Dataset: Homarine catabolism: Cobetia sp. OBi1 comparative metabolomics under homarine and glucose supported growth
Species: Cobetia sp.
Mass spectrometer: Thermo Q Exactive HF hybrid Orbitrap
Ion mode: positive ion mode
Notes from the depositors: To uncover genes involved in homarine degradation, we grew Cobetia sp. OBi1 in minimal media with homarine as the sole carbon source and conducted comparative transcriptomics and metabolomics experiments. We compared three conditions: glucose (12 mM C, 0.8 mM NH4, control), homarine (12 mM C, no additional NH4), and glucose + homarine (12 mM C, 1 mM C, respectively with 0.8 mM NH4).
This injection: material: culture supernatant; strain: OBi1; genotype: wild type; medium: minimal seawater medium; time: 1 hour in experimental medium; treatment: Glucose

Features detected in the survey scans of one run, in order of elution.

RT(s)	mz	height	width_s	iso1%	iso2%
20	144.081	3.3e4	69	-	-
20	275.278	3.0e4	23	-	-
20	231.077	2.3e4	23	-	-
20	340.186	2.0e4	13	-	-
20	121.029	1.8e4	33	-	-
21	242.105	4.6e4	95	-	-
21	246.243	3.1e4	88	-	-
21	127.123	1.9e4	32	-	-
21	199.054	1.8e4	11	-	-
22	338.057	1.0e5	79	-	-
22	339.088	5.8e4	56	-	-
22	165.991	2.2e4	32	-	-
22	178.098	1.9e4	5	-	-
23	416.374	2.0e4	7	-	-
23	180.102	1.9e4	8	-	-
23	113.046	1.8e4	9	-	-
24	334.311	1.9e4	11	-	-
25	120.056	2.1e4	32	-	-
25	146.081	1.7e4	7	-	-
26	314.148	1.9e4	7	-	-
27	241.111	7.3e4	95	-	-
27	310.045	4.4e4	64	-	-
27	141.114	3.0e4	82	-	-
27	500.190	2.5e4	26	-	-
27	290.153	2.3e4	27	-	-
27	213.160	2.2e4	21	-	-
27	165.103	1.8e4	5	-	-
28	355.103	2.2e4	19	-	-
29	133.064	3.3e4	38	-	-
29	229.199	2.0e4	23	-	-
29	168.113	1.8e4	10	-	-
29	105.045	6.8e4	7	-	-
29	302.115	5.9e4	78	-	-
29	82.066	2.2e4	50	-	-
29	304.285	1.8e4	7	-	-
30	461.273	2.5e4	26	-	-
30	282.031	2.4e4	69	-	-
30	227.521	2.0e4	7	-	-
31	384.146	3.3e4	69	-	-
31	171.092	2.5e4	5	-	-
31	288.944	2.4e4	10	-	-
31	449.338	2.1e4	8	-	-
32	128.082	2.9e4	31	-	-
33	365.317	2.5e4	75	-	-
33	108.058	2.1e4	32	-	-
33	272.259	2.0e4	44	-	-
33	304.176	2.0e4	9	-	-
34	243.055	2.2e4	65	-	-
34	113.060	2.0e4	14	-	-
35	163.098	3.8e4	84	-	-
35	379.140	2.0e4	8	-	-
37	105.045	6.9e4	9	-	-
37	191.129	2.8e4	49	-	-
37	218.154	1.9e4	24	-	-
37	115.051	1.7e4	15	-	-
38	279.019	4.3e4	21	-	-
38	181.015	3.2e4	85	-	-
38	149.117	2.1e4	11	-	-
38	397.142	1.9e4	24	-	-
39	318.301	2.5e4	44	-	-
39	343.155	1.8e4	13	-	-
40	310.061	2.6e4	51	-	-
40	114.055	2.0e4	10	-	-
41	84.058	3.5e4	68	-	-
42	100.051	1.8e4	6	-	-
42	158.137	1.7e4	8	-	-
43	189.114	3.1e4	51	-	-
44	105.045	6.9e4	19	-	-
44	313.997	3.8e4	88	-	-
44	65.027	3.5e4	76	-	-
44	407.050	3.0e4	81	-	-
44	515.161	2.9e4	60	-	-
44	187.127	2.4e4	30	-	-
44	182.191	2.0e4	15	-	-
44	437.346	1.9e4	11	-	-
45	399.109	3.9e4	58	-	-
45	178.058	3.2e4	61	-	-
45	167.107	1.8e4	26	-	-
47	279.124	4.5e4	67	-	-
47	241.060	4.5e4	91	-	-
47	437.044	2.7e4	39	-	-
47	384.359	2.0e4	9	-	-
47	340.186	2.0e4	6	-	-
47	172.097	1.8e4	18	-	-
47	153.091	1.8e4	20	-	-
48	208.170	2.4e4	45	-	-
49	154.123	2.1e4	6	-	-
49	153.102	2.1e4	9	-	-
51	214.984	2.0e4	26	-	-
52	383.114	5.0e4	78	-	-
52	299.044	4.1e4	46	-	-
52	151.098	3.1e4	49	-	-
52	420.215	3.0e4	58	-	-
52	229.073	2.0e4	9	-	-
52	316.321	1.8e4	12	-	-
52	117.111	1.7e4	4	-	-
54	217.108	2.6e4	73	-	-
54	219.048	2.0e4	34	-	-
55	96.056	6.2e4	18	-	-
55	120.056	3.6e4	11	-	-
